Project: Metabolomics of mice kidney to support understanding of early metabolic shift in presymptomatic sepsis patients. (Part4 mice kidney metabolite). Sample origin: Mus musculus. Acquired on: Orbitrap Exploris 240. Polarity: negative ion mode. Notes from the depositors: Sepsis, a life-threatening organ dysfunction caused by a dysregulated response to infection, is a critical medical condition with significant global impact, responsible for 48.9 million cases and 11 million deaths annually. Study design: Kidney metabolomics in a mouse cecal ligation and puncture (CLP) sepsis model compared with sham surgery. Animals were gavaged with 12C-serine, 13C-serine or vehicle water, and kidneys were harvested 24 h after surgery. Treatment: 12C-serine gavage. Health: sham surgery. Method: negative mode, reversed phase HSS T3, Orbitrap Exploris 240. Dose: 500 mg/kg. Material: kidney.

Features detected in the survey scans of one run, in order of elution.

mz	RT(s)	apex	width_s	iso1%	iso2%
652.343	281	2.4e5	3	32	-
339.929	281	1.0e5	3	-	-
329.900	281	5.7e4	4	-	-
188.002	282	2.1e5	3	-	-
227.905	282	1.9e5	3	-	-
237.934	282	1.4e5	3	-	-
247.962	282	1.2e5	3	-	-
229.902	282	1.1e5	3	-	-
265.851	282	6.4e4	27	-	-
239.931	282	4.9e4	3	-	-
258.182	283	3.6e5	3	15	-
219.845	283	2.7e5	26	-	-
229.874	283	2.5e5	36	-	-
155.874	283	2.5e5	16	-	-
221.842	283	1.8e5	28	-	-
163.847	283	1.7e5	19	-	-
157.872	283	1.6e5	26	-	-
172.868	283	1.1e5	25	-	-
161.046	283	1.0e5	3	-	-
231.871	283	9.4e4	35	-	-
133.907	283	8.3e4	23	-	-
338.859	283	6.3e4	28	-	-
159.869	283	4.8e4	15	-	-
267.848	283	4.8e4	24	-	-
126.881	284	2.0e5	19	-	-
180.900	284	1.9e5	26	-	-
161.850	284	1.9e5	19	-	-
170.871	284	1.7e5	25	-	-
136.910	284	1.7e5	26	-	-
183.848	284	1.5e5	19	-	-
128.878	284	1.3e5	17	-	-
185.845	284	8.6e4	26	-	-
201.088	284	8.4e4	3	-	-
182.897	284	6.3e4	26	-	-
204.981	284	5.1e4	2	-	-
149.887	284	4.8e4	19	-	-
249.092	284	1.5e5	3	-	-
292.167	285	3.4e5	3	15	-
357.997	285	2.9e5	3	-	-
366.029	285	2.7e5	3	-	-
269.126	285	2.6e5	3	-	-
376.057	285	1.8e5	3	-	-
187.109	285	1.5e5	3	-	-
195.811	285	1.2e5	23	-	-
368.026	285	8.4e4	3	-	-
168.836	285	7.3e4	27	-	-
199.805	285	7.3e4	19	-	-
331.060	285	6.6e4	3	-	-
373.173	285	5.5e4	5	-	-
332.147	285	5.3e4	3	-	-
333.060	285	4.7e4	3	-	-
265.119	286	7.0e4	3	-	-
132.868	287	3.2e5	28	-	-
187.861	287	1.2e5	26	-	-
189.858	287	7.7e4	26	-	-
248.887	287	6.6e4	24	-	-
316.151	287	6.0e4	3	-	-
197.890	287	5.4e4	16	-	-
275.880	287	4.5e4	26	-	-
301.131	288	8.4e4	3	-	-
274.141	288	8.1e4	3	-	-
231.098	288	5.8e4	3	-	-
317.099	289	5.6e4	2	-	-
259.816	289	4.6e4	21	-	-
286.188	289	2.0e5	4	11	-
345.178	289	4.6e4	3	-	-
189.870	290	7.9e4	21	-	-
136.863	291	1.0e5	28	-	-
326.830	291	8.7e4	26	-	-
193.877	291	6.1e4	28	-	-
134.865	291	2.6e5	27	-	-
336.859	291	1.8e5	28	-	-
309.109	291	1.1e5	3	-	-
153.900	291	5.5e4	25	-	-
258.916	291	4.8e4	26	-	-
357.251	292	1.1e5	3	-	-
277.086	292	7.1e4	4	-	-
304.151	293	2.1e5	3	-	-
269.915	293	1.7e5	4	-	-
197.808	293	1.5e5	20	-	-
257.819	293	1.3e5	21	-	-
255.822	293	1.2e5	26	-	-
271.912	293	1.1e5	4	-	-
148.879	293	8.8e4	24	-	-
283.856	293	7.2e4	15	-	-
165.844	293	6.7e4	19	-	-
258.146	293	6.4e4	3	-	-
343.198	293	5.4e4	3	-	-
230.843	293	5.3e4	19	-	-
279.944	293	1.7e5	4	-	-
289.973	293	1.2e5	4	-	-
145.051	293	1.1e5	4	-	-
170.833	293	1.1e5	26	-	-
315.168	293	7.0e4	2	-	-
172.830	293	6.8e4	25	-	-
281.941	293	5.3e4	4	-	-
433.188	294	2.3e5	3	-	-
307.856	294	1.2e5	37	-	-
349.119	294	6.1e4	3	-	-
162.042	295	1.3e5	3	-	-
122.894	295	5.2e4	24	-	-
353.929	296	2.9e5	2	-	-
341.060	296	2.4e5	3	-	-
227.067	296	2.3e5	3	-	-
363.957	296	1.5e5	2	-	-
177.957	296	1.5e5	26	-	-
389.906	296	1.1e5	2	10	-
273.073	296	8.5e4	3	-	-
119.036	296	8.4e4	3	-	-
358.047	296	4.8e4	3	-	-
158.908	296	4.6e4	19	-	-
129.867	296	9.9e4	21	-	-
251.104	296	9.0e4	3	-	-
119.908	296	5.8e4	13	-	-
213.915	296	5.2e4	22	-	-
302.136	297	4.8e4	3	-	-
211.918	298	2.1e5	22	-	-
209.834	298	1.5e5	19	-	-
238.875	298	1.4e5	21	-	-
219.863	298	1.4e5	21	-	-
123.902	298	1.3e5	25	-	-
167.928	298	1.1e5	21	-	-
199.899	298	1.1e5	25	-	-
293.885	298	1.1e5	16	-	-
133.907	298	1.0e5	9	-	-
187.873	298	1.0e5	21	-	-
303.913	298	9.0e4	17	-	-
153.913	298	8.6e4	24	-	-
223.902	298	8.4e4	25	-	-
465.787	298	8.3e4	26	-	-
228.846	298	8.1e4	20	-	-
91.912	298	7.8e4	26	-	-
123.878	298	7.4e4	19	-	-
213.873	298	7.2e4	21	-	-
656.715	298	6.9e4	17	24	-
219.077	298	6.7e4	3	-	-
201.889	298	6.1e4	21	-	-
265.890	298	5.9e4	17	-	-
252.916	298	5.8e4	17	-	-
285.853	298	5.0e4	17	-	-
352.853	298	4.8e4	26	-	-
279.906	298	4.6e4	13	-	-
237.088	300	3.3e5	3	-	-
383.114	300	2.8e5	3	15	-
382.010	300	7.8e4	3	-	-
291.021	300	7.3e4	3	-	-
138.907	300	5.5e4	6	-	-
494.790	300	5.3e4	28	-	-
496.241	301	2.9e5	3	-	-
300.041	301	1.5e5	3	-	-
290.013	301	1.2e5	3	-	-
288.157	301	9.0e4	3	-	-
301.049	301	8.7e4	3	-	-
329.983	301	7.3e4	3	-	-
404.005	301	6.8e4	3	-	-
348.996	301	6.0e4	3	-	-
317.093	301	5.1e4	3	-	-
359.024	301	5.0e4	3	-	-
240.855	301	6.8e4	25	-	-
401.967	302	2.6e5	5	-	-
245.096	302	1.1e5	3	-	-
557.136	303	1.9e5	3	-	-
348.018	303	8.3e4	3	-	-
339.838	303	7.1e4	32	-	-
512.928	303	5.2e4	3	-	-
413.004	303	3.5e5	3	19	22
571.131	303	2.9e5	3	-	-
589.073	303	2.2e5	3	-	-
431.063	303	1.9e5	3	-	-
335.061	303	1.6e5	3	-	-
135.032	303	1.5e5	3	-	-
649.147	303	1.4e5	3	-	-
573.129	303	1.3e5	3	-	-
588.066	303	1.3e5	3	-	-
366.998	303	1.2e5	3	-	-
326.057	303	1.1e5	3	-	-
205.035	303	9.6e4	3	-	-
157.931	303	9.4e4	4	-	-
635.079	303	8.7e4	3	-	-
185.947	303	7.8e4	4	-	-
229.937	303	7.8e4	5	-	-
191.020	303	6.1e4	4	-	-
408.001	303	6.0e4	3	-	-
203.087	303	6.0e4	3	-	-
625.049	303	5.1e4	3	-	-
383.042	303	4.8e4	3	-	-
459.997	304	3.2e5	3	21	-
485.944	304	2.0e5	2	-	-
188.941	304	1.4e5	7	13	-
501.000	304	1.2e5	3	-	-
682.071	304	1.2e5	3	-	-
520.914	304	7.4e4	3	-	-
175.942	304	7.0e4	7	-	-
143.952	304	6.7e4	3	-	-
289.973	304	6.5e4	3	-	-
681.063	304	6.5e4	3	-	-
717.041	304	5.9e4	3	-	-
110.976	304	4.9e4	3	-	-
484.936	304	2.9e5	3	-	-
449.968	304	1.7e5	3	-	-
